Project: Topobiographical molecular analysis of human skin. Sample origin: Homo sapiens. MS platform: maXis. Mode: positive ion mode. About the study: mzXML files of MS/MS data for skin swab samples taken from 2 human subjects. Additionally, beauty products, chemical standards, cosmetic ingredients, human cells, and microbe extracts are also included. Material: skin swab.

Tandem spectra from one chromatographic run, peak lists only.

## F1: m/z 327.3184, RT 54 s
* 89.059, 60
* 97.080, 60
* 124.124, 77
* 135.116, 80
* 177.170, 63
* 215.199, 108
* 216.210, 68
* 247.245, 63
* 249.252, 105
* 267.267, 140
* 285.278, 1000
* 286.280, 236
* 303.287, 94
* 305.295, 71

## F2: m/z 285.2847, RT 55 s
* 103.074, 1000
* 117.092, 621
* 121.100, 712
* 135.115, 712
* 139.109, 545
* 149.128, 545
* 153.125, 545
* 163.135, 394
* 171.133, 530
* 181.156, 394
* 182.161, 394
* 187.170, 742
* 195.180, 606
* 229.213, 591

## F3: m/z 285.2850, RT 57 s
* 101.058, 926
* 103.078, 741
* 111.077, 519
* 117.061, 463
* 117.090, 797
* 125.096, 889
* 131.106, 648
* 135.116, 944
* 139.111, 685
* 149.131, 704
* 153.127, 1000
* 177.165, 500
* 201.185, 574
* 215.194, 500

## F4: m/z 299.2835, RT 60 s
* 92.899, 83
* 137.132, 98
* 139.109, 181
* 163.150, 102
* 168.147, 102
* 168.919, 87
* 209.185, 114
* 257.247, 1000
* 257.738, 87
* 258.253, 201
* 275.257, 185
* 276.266, 102
* 277.265, 98
* 285.240, 87

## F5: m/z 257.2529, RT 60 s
* 91.061, 536
* 97.100, 982
* 101.058, 482
* 103.073, 1000
* 104.076, 607
* 110.877, 464
* 125.097, 678
* 145.122, 607
* 149.130, 572
* 153.127, 804
* 159.136, 786
* 163.145, 732
* 187.168, 678
* 201.179, 500

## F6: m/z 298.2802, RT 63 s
* 95.086, 76
* 107.087, 48
* 111.080, 62
* 111.113, 50
* 123.114, 82
* 131.105, 72
* 239.238, 167
* 257.246, 1000
* 258.245, 181
* 275.256, 201
* 276.260, 110
* 279.228, 76
* 279.268, 48
* 289.270, 60

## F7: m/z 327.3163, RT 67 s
* 97.099, 68
* 104.076, 46
* 113.132, 66
* 137.132, 86
* 151.147, 48
* 187.167, 55
* 201.177, 51
* 267.264, 103
* 268.271, 59
* 285.277, 1000
* 286.283, 278
* 287.282, 55
* 303.288, 145
* 304.292, 60

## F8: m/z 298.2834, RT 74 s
* 95.088, 73
* 111.078, 64
* 125.097, 59
* 149.125, 62
* 163.112, 62
* 197.187, 67
* 228.949, 67
* 239.237, 101
* 240.235, 104
* 241.090, 64
* 257.247, 1000
* 258.248, 294
* 275.258, 342
* 276.259, 182

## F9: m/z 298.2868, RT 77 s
* 96.092, 80
* 103.074, 98
* 115.071, 74
* 137.100, 68
* 159.145, 98
* 173.149, 77
* 177.163, 68
* 185.921, 68
* 187.167, 110
* 219.207, 68
* 239.234, 119
* 257.245, 1000
* 258.250, 297
* 275.257, 276

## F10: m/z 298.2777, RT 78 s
* 109.098, 92
* 111.118, 51
* 115.052, 51
* 145.119, 79
* 155.182, 57
* 159.135, 59
* 187.167, 55
* 239.235, 165
* 257.248, 1000
* 258.249, 160
* 259.251, 62
* 275.257, 327
* 276.263, 53
* 292.883, 55

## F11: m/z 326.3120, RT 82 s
* 103.078, 67
* 125.133, 70
* 126.143, 70
* 131.114, 80
* 137.126, 76
* 145.124, 108
* 149.132, 70
* 153.128, 86
* 166.168, 76
* 267.269, 213
* 268.275, 127
* 285.277, 1000
* 286.286, 153
* 303.287, 751

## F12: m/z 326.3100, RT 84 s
* 109.102, 75
* 127.145, 82
* 149.132, 124
* 177.168, 82
* 189.131, 78
* 205.190, 85
* 229.211, 108
* 247.251, 75
* 267.269, 222
* 285.278, 1000
* 286.282, 193
* 303.288, 252
* 304.292, 118
* 317.308, 85

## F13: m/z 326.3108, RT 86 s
* 95.087, 35
* 109.099, 39
* 137.133, 35
* 149.134, 35
* 167.141, 72
* 187.168, 41
* 201.186, 35
* 265.251, 38
* 267.269, 100
* 285.277, 1000
* 286.282, 207
* 287.293, 46
* 303.289, 204
* 304.291, 68

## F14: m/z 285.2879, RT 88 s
* 91.054, 603
* 103.075, 588
* 107.081, 647
* 117.092, 574
* 125.098, 441
* 135.117, 765
* 145.120, 353
* 153.129, 1000
* 173.158, 353
* 199.169, 529
* 201.180, 765
* 223.195, 382
* 227.207, 368
* 247.245, 441

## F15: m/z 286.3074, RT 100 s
* 111.078, 548
* 111.118, 596
* 113.058, 548
* 115.078, 572
* 117.090, 881
* 125.096, 905
* 135.121, 548
* 139.108, 1000
* 149.135, 548
* 177.163, 952
* 187.166, 976
* 205.192, 881
* 251.234, 548
* 265.275, 619

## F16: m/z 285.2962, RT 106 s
* 103.075, 862
* 109.101, 938
* 111.080, 461
* 115.074, 554
* 117.095, 630
* 123.114, 892
* 125.093, 646
* 145.121, 1000
* 163.145, 600
* 187.168, 508
* 199.026, 477
* 201.184, 569
* 209.187, 538
* 215.196, 738

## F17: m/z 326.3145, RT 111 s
* 109.100, 141
* 138.135, 116
* 150.137, 71
* 153.126, 56
* 191.179, 68
* 193.141, 56
* 201.183, 59
* 223.209, 62
* 229.210, 62
* 267.267, 212
* 285.277, 1000
* 286.281, 229
* 303.287, 271
* 304.290, 198

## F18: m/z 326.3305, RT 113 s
* 95.081, 77
* 109.099, 74
* 110.104, 64
* 111.115, 64
* 117.090, 80
* 123.115, 71
* 163.146, 100
* 167.142, 77
* 173.154, 71
* 216.939, 77
* 249.259, 119
* 285.278, 1000
* 286.282, 177
* 303.288, 106

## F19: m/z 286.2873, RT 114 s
* 101.059, 637
* 103.076, 709
* 111.081, 418
* 117.092, 546
* 129.086, 455
* 139.111, 1000
* 149.132, 436
* 181.159, 618
* 187.162, 582
* 191.176, 527
* 195.167, 436
* 215.197, 691
* 243.235, 473
* 245.070, 673

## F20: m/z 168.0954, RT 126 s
* 112.044, 52
* 117.090, 77
* 118.092, 38
* 120.077, 35
* 125.985, 38
* 131.105, 179
* 132.113, 34
* 148.074, 58
* 149.117, 1000
* 150.120, 137
* 150.973, 34
* 165.096, 35
* 166.142, 59

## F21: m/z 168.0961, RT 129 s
* 112.046, 95
* 117.090, 153
* 131.103, 270
* 132.065, 73
* 132.110, 55
* 139.976, 77
* 149.117, 1000
* 149.963, 55
* 150.121, 73
* 159.087, 88

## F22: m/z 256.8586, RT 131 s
* 103.074, 511
* 107.083, 447
* 109.100, 511
* 111.111, 426
* 123.115, 915
* 129.125, 468
* 153.123, 723
* 173.121, 575
* 173.156, 702
* 202.106, 1000
* 213.920, 681
* 219.212, 553
* 237.225, 489
* 255.230, 511

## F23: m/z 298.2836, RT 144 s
* 91.054, 75
* 95.085, 56
* 107.089, 59
* 109.103, 104
* 111.047, 56
* 118.044, 64
* 191.187, 72
* 239.240, 128
* 240.231, 69
* 257.245, 1000
* 258.251, 176
* 275.260, 256
* 276.257, 107
* 280.243, 59

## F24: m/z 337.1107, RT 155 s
* 105.036, 857
* 230.878, 750
* 233.110, 1000
* 240.018, 715
* 266.955, 715
* 280.180, 750
* 281.199, 679
* 319.167, 750
* 319.291, 679

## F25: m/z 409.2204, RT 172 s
* 113.027, 120
* 129.023, 114
* 131.036, 191
* 147.030, 117
* 149.048, 136
* 175.064, 96
* 201.072, 105
* 247.084, 1000
* 248.087, 225
* 249.089, 99
* 265.095, 293
* 266.096, 108
* 312.039, 77
* 363.206, 148

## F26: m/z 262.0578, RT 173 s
* 108.999, 44
* 129.021, 50
* 131.069, 52
* 147.028, 48
* 154.071, 60
* 182.105, 1000
* 183.111, 44
* 205.986, 60
* 206.024, 42
* 210.020, 50
* 217.051, 52
* 219.094, 87
* 235.063, 155
* 241.092, 53

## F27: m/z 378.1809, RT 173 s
* 116.962, 210
* 127.971, 202
* 148.989, 218
* 171.010, 218
* 191.036, 266
* 217.049, 387
* 233.062, 258
* 235.063, 1000
* 236.062, 339
* 248.073, 226
* 280.762, 234
* 322.113, 307
* 334.142, 807
* 335.148, 258

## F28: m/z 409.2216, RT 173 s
* 111.011, 88
* 113.026, 104
* 129.022, 173
* 131.036, 160
* 149.047, 125
* 175.062, 171
* 185.116, 109
* 201.078, 101
* 219.090, 152
* 247.085, 1000
* 248.083, 115
* 265.096, 328
* 266.104, 91
* 363.204, 136

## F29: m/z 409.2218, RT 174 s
* 109.003, 46
* 111.009, 48
* 129.024, 143
* 131.037, 58
* 147.035, 48
* 175.063, 141
* 193.075, 67
* 201.923, 58
* 247.085, 1000
* 248.088, 76
* 249.096, 51
* 264.094, 48
* 265.096, 194
* 363.206, 147

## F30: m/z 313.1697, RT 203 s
* 105.035, 427
* 127.078, 293
* 148.119, 307
* 149.060, 1000
* 168.924, 293
* 212.003, 320
* 215.180, 280
* 241.109, 280
* 246.155, 253
* 259.065, 280
* 265.068, 253
* 271.030, 267
* 271.259, 240
* 295.184, 267

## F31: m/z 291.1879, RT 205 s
* 101.060, 134
* 111.044, 107
* 112.051, 58
* 129.054, 269
* 137.097, 52
* 147.064, 71
* 155.105, 38
* 171.021, 35
* 183.099, 107
* 201.111, 1000
* 202.119, 106
* 273.169, 342
* 274.170, 106

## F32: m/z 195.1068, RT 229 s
* 97.990, 67
* 105.033, 1000
* 106.034, 58
* 113.964, 64
* 121.046, 58
* 123.044, 143
* 137.077, 67
* 147.020, 58
* 149.057, 79
* 158.952, 64
* 169.973, 58
* 177.093, 107
* 188.058, 64
* 195.110, 55

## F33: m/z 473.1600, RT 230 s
* 105.038, 74
* 117.001, 181
* 160.988, 255
* 161.990, 74
* 179.000, 245
* 197.010, 337
* 215.023, 177
* 279.055, 833
* 280.056, 255
* 281.036, 78
* 297.065, 1000
* 298.068, 241
* 315.072, 273
* 427.153, 128

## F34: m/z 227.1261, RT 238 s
* 112.974, 45
* 114.970, 40
* 127.884, 42
* 135.944, 51
* 145.928, 110
* 146.926, 40
* 181.946, 53
* 186.956, 47
* 191.005, 49
* 193.122, 49
* 199.032, 40
* 202.981, 40
* 204.964, 91
* 227.124, 1000

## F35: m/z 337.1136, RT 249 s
* 160.989, 613
* 163.074, 677
* 165.048, 709
* 209.957, 613
* 214.865, 709
* 218.003, 645
* 238.867, 613
* 292.944, 645
* 311.190, 839
* 319.195, 774
* 335.224, 1000

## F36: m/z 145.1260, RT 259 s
* 99.085, 149
* 101.062, 164
* 102.013, 149
* 103.075, 992
* 104.009, 298
* 104.078, 149
* 109.099, 284
* 115.072, 798
* 117.090, 1000
* 118.092, 149
* 122.015, 194
* 122.967, 157
* 127.114, 298
* 133.957, 157

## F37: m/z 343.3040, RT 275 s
* 105.034, 55
* 163.074, 177
* 204.149, 33
* 240.231, 1000
* 241.234, 115
* 303.942, 35
* 324.141, 33
* 341.252, 49

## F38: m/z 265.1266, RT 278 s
* 99.117, 213
* 123.115, 204
* 139.002, 233
* 141.022, 398
* 184.174, 204
* 205.034, 213
* 213.164, 213
* 229.089, 1000
* 238.096, 437
* 241.072, 204
* 249.972, 252
* 257.066, 311
* 259.075, 291
* 263.194, 204

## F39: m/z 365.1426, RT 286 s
* 105.033, 476
* 151.098, 453
* 177.088, 1000
* 179.123, 500
* 201.920, 476
* 236.898, 548
* 251.049, 476
* 258.985, 476
* 303.848, 571
* 318.833, 476
* 348.021, 500

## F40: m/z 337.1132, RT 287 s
* 275.183, 727
* 279.052, 606
* 279.109, 606
* 315.053, 758
* 329.958, 606
* 332.066, 424
* 335.183, 1000

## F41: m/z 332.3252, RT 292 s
* 105.038, 473
* 145.103, 400
* 149.060, 1000
* 150.059, 436
* 190.004, 491
* 216.957, 346
* 241.891, 346
* 289.030, 400

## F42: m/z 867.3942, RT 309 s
* 203.106, 43
* 230.912, 34
* 277.902, 34
* 308.122, 41
* 383.121, 32
* 437.192, 56
* 452.669, 38
* 453.168, 1000
* 454.168, 359
* 455.165, 113
* 456.173, 48
* 495.036, 39
* 634.610, 36
* 824.218, 39

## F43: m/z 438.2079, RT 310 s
* 91.056, 938
* 119.086, 1000
* 186.054, 688
* 199.122, 688
* 201.014, 625
* 228.071, 750
* 238.078, 844
* 239.070, 625
* 269.035, 719
* 280.083, 656
* 308.087, 719
* 325.101, 719
* 368.712, 656
* 394.035, 688

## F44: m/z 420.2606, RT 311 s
* 101.058, 36
* 111.044, 59
* 119.085, 38
* 401.216, 1000
* 402.218, 213
* 403.221, 56
* 418.245, 36

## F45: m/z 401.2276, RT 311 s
* 101.059, 267
* 111.043, 352
* 117.057, 324
* 134.072, 229
* 153.079, 191
* 201.111, 1000
* 251.127, 333
* 255.159, 343
* 257.101, 200
* 273.172, 581
* 275.167, 191
* 328.271, 257
* 363.963, 238
* 378.163, 219

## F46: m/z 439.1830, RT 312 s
* 176.937, 79
* 185.117, 93
* 217.086, 65
* 258.247, 69
* 264.932, 65
* 305.927, 76
* 308.855, 69
* 329.179, 69
* 346.921, 69
* 397.198, 90
* 421.259, 79
* 437.192, 1000

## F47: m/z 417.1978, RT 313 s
* 105.036, 165
* 117.073, 194
* 119.084, 1000
* 120.092, 151
* 135.078, 173
* 189.867, 137
* 229.117, 151
* 251.127, 165
* 281.176, 158
* 310.160, 137
* 332.890, 165
* 348.990, 158
* 401.216, 237
* 415.212, 216

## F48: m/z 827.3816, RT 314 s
* 119.083, 86
* 135.080, 133
* 177.091, 86
* 215.021, 104
* 273.161, 97
* 361.096, 118
* 377.211, 86
* 395.206, 262
* 396.210, 136
* 412.237, 104
* 417.188, 337
* 433.163, 1000
* 434.162, 348
* 435.160, 172

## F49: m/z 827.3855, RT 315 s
* 105.033, 110
* 119.084, 96
* 177.092, 195
* 395.208, 214
* 396.216, 115
* 412.231, 129
* 415.214, 176
* 416.212, 91
* 417.185, 1000
* 418.187, 121
* 433.164, 409
* 434.169, 228
* 435.158, 63
* 437.196, 82

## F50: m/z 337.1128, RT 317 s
* 113.058, 846
* 115.095, 731
* 179.011, 923
* 227.936, 808
* 256.081, 692
* 295.697, 1000

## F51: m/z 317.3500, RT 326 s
* 105.027, 317
* 141.119, 397
* 141.162, 349
* 149.058, 1000
* 149.093, 333
* 150.065, 349
* 177.914, 349
* 177.989, 460
* 188.877, 381
* 205.165, 365
* 212.083, 365
* 283.886, 381
* 292.189, 333
* 315.321, 365

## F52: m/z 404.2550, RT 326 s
* 104.078, 70
* 107.049, 271
* 117.069, 67
* 135.079, 448
* 173.097, 134
* 191.106, 1000
* 192.108, 125
* 193.117, 110
* 214.094, 82
* 237.148, 872
* 238.153, 116
* 246.143, 67
* 315.194, 70
* 323.162, 98

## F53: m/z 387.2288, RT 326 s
* 103.081, 47
* 105.071, 45
* 107.049, 45
* 119.088, 67
* 135.078, 144
* 156.097, 53
* 173.096, 130
* 174.097, 69
* 176.118, 47
* 191.107, 1000
* 192.110, 154
* 237.148, 312
* 238.152, 71
* 340.104, 53

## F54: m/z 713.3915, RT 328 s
* 111.041, 513
* 129.054, 649
* 183.097, 594
* 201.109, 1000
* 223.094, 567
* 273.173, 676
* 369.153, 649
* 402.222, 730
* 403.221, 567
* 441.208, 1000
* 475.317, 622
* 610.197, 513
* 652.387, 540
* 674.382, 676

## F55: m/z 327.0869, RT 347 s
* 152.062, 437
* 168.057, 604
* 171.091, 250
* 178.995, 250
* 229.099, 333
* 230.942, 323
* 243.895, 260
* 265.903, 240
* 282.013, 260
* 285.278, 1000
* 286.278, 281
* 300.902, 250
* 303.286, 375
* 305.910, 240

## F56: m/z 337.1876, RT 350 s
* 143.079, 869
* 211.871, 956
* 222.838, 1000
* 267.921, 869
* 304.920, 913

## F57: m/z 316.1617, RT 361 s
* 105.033, 220
* 106.036, 64
* 123.043, 37
* 124.980, 47
* 141.119, 45
* 149.058, 68
* 177.091, 1000
* 177.125, 47
* 178.093, 115
* 179.095, 62
* 183.061, 39
* 237.060, 39
* 256.075, 39
* 287.947, 47

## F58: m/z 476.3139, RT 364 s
* 135.079, 280
* 173.094, 96
* 191.107, 1000
* 192.109, 106
* 253.146, 79
* 305.157, 49
* 309.206, 173
* 310.206, 91
* 321.099, 54
* 323.164, 110
* 324.173, 55
* 338.943, 41
* 368.113, 39
* 459.269, 54

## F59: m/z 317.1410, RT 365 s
* 105.036, 421
* 123.041, 140
* 149.058, 193
* 160.989, 135
* 165.044, 228
* 177.090, 1000
* 178.094, 176
* 205.045, 140
* 213.082, 316
* 239.053, 152
* 256.120, 158
* 257.072, 392
* 275.079, 491
* 315.159, 222

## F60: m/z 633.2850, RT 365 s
* 170.071, 913
* 248.914, 1000
* 257.066, 826
* 630.447, 653

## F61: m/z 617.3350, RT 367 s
* 101.059, 183
* 111.042, 154
* 138.098, 114
* 147.081, 171
* 177.093, 326
* 178.092, 240
* 201.116, 126
* 274.185, 137
* 320.871, 120
* 558.352, 149
* 601.323, 1000
* 602.324, 149
* 602.541, 137
* 614.074, 126

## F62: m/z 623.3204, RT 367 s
* 118.851, 792
* 199.093, 875
* 347.877, 958
* 369.163, 875
* 484.450, 792
* 553.276, 792
* 560.153, 1000
* 561.815, 875
* 564.854, 792
* 573.277, 875
* 581.872, 833
* 619.296, 750
* 620.298, 1000
* 621.654, 792

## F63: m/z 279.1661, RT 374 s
* 93.033, 61
* 121.024, 55
* 149.022, 1000
* 150.025, 176
* 167.032, 69
* 169.035, 118
* 201.924, 69
* 205.088, 124
* 224.101, 66
* 234.945, 49
* 236.932, 69
* 243.924, 64
* 263.936, 55

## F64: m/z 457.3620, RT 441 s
* 239.091, 543
* 310.006, 571
* 319.238, 628
* 372.812, 600
* 375.173, 543
* 438.380, 657
* 455.183, 1000

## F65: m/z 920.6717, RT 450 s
* 229.916, 237
* 247.934, 231
* 249.932, 213
* 250.911, 237
* 256.962, 237
* 321.926, 432
* 339.946, 195
* 453.954, 355
* 543.959, 213
* 545.954, 284
* 563.968, 213
* 565.962, 349
* 677.974, 509
* 789.990, 1000

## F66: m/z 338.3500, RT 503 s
* 165.927, 905
* 192.936, 1000
* 198.180, 952
* 321.316, 952

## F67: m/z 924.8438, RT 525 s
* 247.933, 64
* 321.931, 51
* 360.935, 46
* 433.945, 59
* 453.947, 89
* 454.933, 62
* 545.958, 55
* 603.535, 62
* 605.548, 105
* 676.959, 43
* 677.978, 122
* 789.992, 66
* 922.007, 1000
* 923.013, 201

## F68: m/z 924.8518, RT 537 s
* 271.931, 56
* 321.927, 89
* 341.934, 65
* 453.948, 128
* 543.957, 93
* 565.960, 100
* 566.952, 70
* 605.544, 82
* 606.544, 58
* 657.978, 121
* 677.979, 143
* 789.983, 140
* 922.011, 1000
* 923.012, 243

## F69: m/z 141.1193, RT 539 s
* 98.071, 188
* 112.087, 1000
* 113.092, 575
* 114.999, 250
* 116.969, 250

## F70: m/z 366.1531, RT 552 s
* 100.055, 1000
* 130.074, 826
* 151.095, 870
* 252.047, 913
* 348.292, 957
* 348.815, 826

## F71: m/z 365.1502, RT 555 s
* 152.094, 1000
* 243.097, 950

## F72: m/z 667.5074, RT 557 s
* 115.113, 163
* 227.200, 308
* 243.176, 120
* 311.299, 188
* 394.809, 115
* 427.313, 120
* 656.497, 255
* 657.007, 216
* 657.501, 144
* 658.970, 144
* 664.512, 976
* 665.010, 1000
* 665.515, 524
* 666.005, 288

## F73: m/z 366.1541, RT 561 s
* 129.990, 741
* 133.091, 778
* 158.957, 704
* 341.043, 1000
* 347.306, 704

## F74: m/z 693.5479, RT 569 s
* 117.091, 1000
* 131.071, 361
* 173.154, 541
* 231.197, 361
* 269.723, 640
* 356.784, 394
* 361.857, 377
* 365.789, 394
* 482.348, 394
* 568.943, 377
* 685.022, 410
* 685.513, 508
* 688.007, 541
* 691.451, 410

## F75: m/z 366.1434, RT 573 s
* 90.980, 150
* 129.988, 143
* 221.117, 165
* 243.101, 233
* 252.878, 150
* 366.140, 1000
